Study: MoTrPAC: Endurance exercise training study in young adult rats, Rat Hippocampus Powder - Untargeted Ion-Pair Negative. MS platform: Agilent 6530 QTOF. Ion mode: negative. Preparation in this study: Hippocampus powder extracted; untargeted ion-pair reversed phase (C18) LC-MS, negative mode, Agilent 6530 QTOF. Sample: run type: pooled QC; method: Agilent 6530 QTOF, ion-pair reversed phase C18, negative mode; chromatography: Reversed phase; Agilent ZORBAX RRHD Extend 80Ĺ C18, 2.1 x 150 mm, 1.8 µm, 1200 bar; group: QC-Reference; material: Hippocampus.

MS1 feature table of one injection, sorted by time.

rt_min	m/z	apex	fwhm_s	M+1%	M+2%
12.65	484.377	9.6e2	9	-	-
12.70	613.015	8.4e2	7	-	-
12.70	339.300	8.0e2	6	-	-
12.72	697.026	7.8e2	9	-	-
12.72	707.049	7.6e2	5	-	-
12.74	551.049	8.5e2	8	-	-
12.74	751.023	8.2e2	17	-	-
12.74	667.046	7.9e2	5	-	-
12.74	749.043	7.7e2	7	-	-
12.75	727.035	9.5e2	15	-	-
12.75	711.046	8.5e2	5	-	-
12.75	621.031	8.0e2	18	-	-
12.75	663.021	7.9e2	13	-	-
12.77	681.025	1.2e3	7	-	-
12.77	917.090	8.6e2	5	-	-
12.77	685.038	7.5e2	8	-	-
12.79	609.035	1.1e3	9	-	-
12.79	595.034	9.5e2	13	-	-
12.79	161.914	7.8e2	18	-	-
12.79	1160.678	7.7e2	60	-	-
12.79	343.261	7.3e2	9	-	-
12.80	864.179	2.4e3	8	43	16
12.80	761.028	8.2e2	13	-	-
12.80	1122.991	7.8e2	13	-	-
12.80	597.020	7.6e2	7	-	-
12.82	659.029	1.1e3	11	-	-
12.82	886.163	1.0e3	9	55	-
12.82	605.059	8.3e2	7	-	-
12.82	763.027	7.8e2	7	-	-
12.82	589.047	7.3e2	10	-	-
12.84	551.033	1.3e3	13	-	-
12.84	749.033	1.0e3	7	-	-
12.84	791.040	7.4e2	5	-	-
12.85	425.339	1.2e3	8	-	-
12.85	513.993	1.0e3	8	-	-
12.85	799.045	9.1e2	15	-	-
12.85	759.026	8.9e2	9	-	-
12.85	697.031	8.3e2	12	-	-
12.87	469.028	1.2e3	15	-	-
12.87	743.046	9.5e2	10	-	-
12.87	577.025	7.7e2	12	-	-
12.89	655.040	9.6e2	8	-	-
12.89	707.035	8.2e2	7	-	-
12.89	604.023	7.8e2	9	-	-
12.90	695.034	1.1e3	17	-	-
12.90	887.042	7.3e2	8	-	-
12.92	667.023	1.0e3	10	-	-
12.92	869.060	9.2e2	18	-	-
12.94	387.026	1.0e3	42	-	-
12.94	725.030	9.5e2	20	-	-
12.94	733.037	8.7e2	15	-	-
12.94	743.035	7.6e2	15	-	-
12.95	661.027	1.2e3	9	-	-
12.95	781.049	1.2e3	10	-	-
12.95	591.034	9.8e2	17	-	-
12.95	819.047	9.7e2	12	-	-
12.95	717.038	9.0e2	20	-	-
12.95	569.049	7.9e2	6	-	-
12.95	826.024	7.6e2	6	-	-
12.97	653.042	1.2e3	6	-	-
12.97	705.034	1.1e3	19	-	-
12.97	551.038	9.6e2	7	-	-
12.97	747.040	9.0e2	15	-	-
12.97	623.036	8.2e2	15	-	-
12.97	843.047	7.9e2	8	-	-
12.99	751.039	1.4e3	5	-	-
12.99	657.032	1.3e3	13	-	-
12.99	707.041	1.3e3	10	-	-
12.99	789.038	1.0e3	15	-	-
12.99	428.277	9.8e2	7	-	-
12.99	755.045	9.1e2	17	-	-
12.99	757.044	8.8e2	16	-	-
12.99	561.024	8.7e2	9	-	-
12.99	575.046	8.6e2	10	-	-
12.99	865.036	7.9e2	17	-	-
13.00	558.330	1.8e3	8	-	-
13.00	555.354	1.4e3	6	-	-
13.00	627.030	1.2e3	23	-	-
13.00	559.331	1.2e3	6	-	-
13.00	613.025	1.1e3	8	-	-
13.00	557.033	9.0e2	15	-	-
13.02	697.048	1.1e3	14	-	-
13.02	599.036	1.0e3	9	-	-
13.02	581.021	9.4e2	5	-	-
13.02	785.046	9.2e2	17	-	-
13.02	100.934	9.2e2	31	-	-
13.02	861.037	8.1e2	5	-	-
13.02	821.021	8.1e2	10	-	-
13.04	695.024	1.3e3	14	-	-
13.04	595.026	1.0e3	7	-	-
13.04	609.038	1.0e3	11	-	-
13.04	112.986	1.0e3	18	-	-
13.04	563.018	7.3e2	5	-	-
13.05	705.046	1.5e3	14	-	-
13.05	687.042	1.5e3	8	-	-
13.05	791.030	1.5e3	12	-	-
13.05	673.036	1.4e3	22	-	-
13.05	619.042	1.3e3	13	-	-
13.05	715.038	1.3e3	13	-	-
13.05	636.019	1.3e3	10	-	-
13.05	505.007	1.2e3	10	-	-
13.05	555.014	1.0e3	8	-	-
13.05	601.035	9.9e2	18	-	-
13.05	692.054	7.5e2	7	-	-
13.05	923.035	7.2e2	10	-	-
13.07	689.034	1.5e3	12	-	-
13.07	641.037	1.4e3	52	-	-
13.07	779.037	1.4e3	10	-	-
13.07	143.108	1.4e3	7	-	-
13.07	635.046	1.2e3	27	-	-
13.07	565.033	1.2e3	25	-	-
13.07	657.050	9.5e2	9	-	-
13.07	756.039	8.9e2	11	-	-
13.09	727.027	1.6e3	17	-	-
13.09	511.020	1.2e3	21	-	-
13.09	627.040	1.2e3	11	-	-
13.09	905.042	1.1e3	15	-	-
13.09	680.057	7.7e2	11	-	-
13.10	781.038	1.4e3	12	-	-
13.10	659.039	1.4e3	21	-	-
13.10	579.022	1.3e3	8	-	-
13.10	801.037	1.2e3	16	-	-
13.10	554.007	1.2e3	66	-	-
13.10	385.272	1.0e3	7	-	-
13.10	704.046	8.9e2	17	-	-
13.10	251.095	8.2e2	7	-	-
13.10	891.049	8.1e2	15	-	-
13.12	759.045	1.4e3	18	-	-
13.12	615.035	1.2e3	19	-	-
13.12	617.027	1.1e3	19	-	-
13.12	685.043	1.1e3	13	-	-
13.12	401.338	1.1e3	17	-	-
13.12	720.043	1.0e3	18	-	-
13.12	646.038	9.5e2	12	-	-
13.12	662.057	7.8e2	11	-	-
13.12	722.052	7.5e2	12	-	-
13.14	356.171	2.6e3	7	-	-
13.14	695.039	1.6e3	6	-	-
13.14	769.052	1.4e3	10	65	-
13.14	685.034	1.2e3	12	-	-
13.14	601.027	1.2e3	8	-	-
13.14	653.045	1.1e3	9	-	-
13.14	929.056	7.7e2	11	-	-
13.15	375.179	2.0e3	6	-	-
13.15	747.044	1.3e3	9	-	-
13.15	743.041	1.2e3	10	-	-
13.15	611.031	1.2e3	8	-	-
13.15	679.032	1.1e3	12	-	-
13.15	901.055	9.8e2	12	-	-
13.15	569.026	8.4e2	8	-	-
13.15	816.048	8.4e2	15	-	-
13.17	669.038	1.3e3	29	-	-
13.17	621.046	1.2e3	13	-	-
13.17	457.181	1.0e3	7	-	-
13.17	589.026	1.0e3	5	-	-
13.17	676.028	9.8e2	14	-	-
13.17	985.014	9.6e2	14	-	-
13.17	764.052	8.5e2	9	-	-
13.17	460.156	7.5e2	8	-	-
13.19	378.154	2.6e3	8	-	-
13.19	643.039	1.6e3	16	-	-
13.19	663.040	1.5e3	25	-	-
13.19	115.921	1.4e3	16	-	-
13.19	293.177	1.2e3	6	-	-
13.19	591.025	1.1e3	15	-	-
13.19	728.041	8.3e2	12	-	-
13.19	594.031	7.3e2	12	-	-
13.20	745.037	1.8e3	17	-	-
13.20	625.039	1.7e3	43	-	-
13.20	961.039	8.6e2	18	-	-
13.20	788.034	8.4e2	10	-	-
13.20	702.040	8.0e2	7	-	-
13.20	543.022	7.3e2	5	-	-
13.20	694.043	7.2e2	5	-	-
13.22	787.042	1.6e3	17	-	-
13.22	803.036	1.5e3	9	-	-
13.22	793.032	1.4e3	11	-	-
13.22	679.042	1.4e3	9	-	-
13.22	811.045	1.2e3	9	-	-
13.22	717.050	1.2e3	12	-	-
13.22	577.036	9.5e2	19	-	-
13.22	656.051	7.5e2	8	-	-
13.22	676.054	7.4e2	9	-	-
13.24	801.054	1.6e3	18	-	-
13.24	729.050	1.6e3	12	44	-
13.24	739.043	1.5e3	21	-	-
13.24	731.030	1.3e3	9	-	-
13.24	627.031	1.3e3	27	-	-
13.24	629.036	1.2e3	8	-	-
13.24	637.051	1.1e3	10	-	-
13.24	327.196	1.1e3	42	-	-
13.24	971.062	7.6e2	22	-	-
13.24	782.060	7.2e2	10	-	-
13.25	777.049	1.7e3	20	-	-
13.25	665.037	1.7e3	33	-	-
13.25	757.038	1.6e3	11	-	-
13.25	925.038	1.3e3	7	-	-
13.25	891.039	1.2e3	27	-	-
13.25	829.044	1.2e3	11	-	-
13.25	857.045	1.2e3	18	-	-
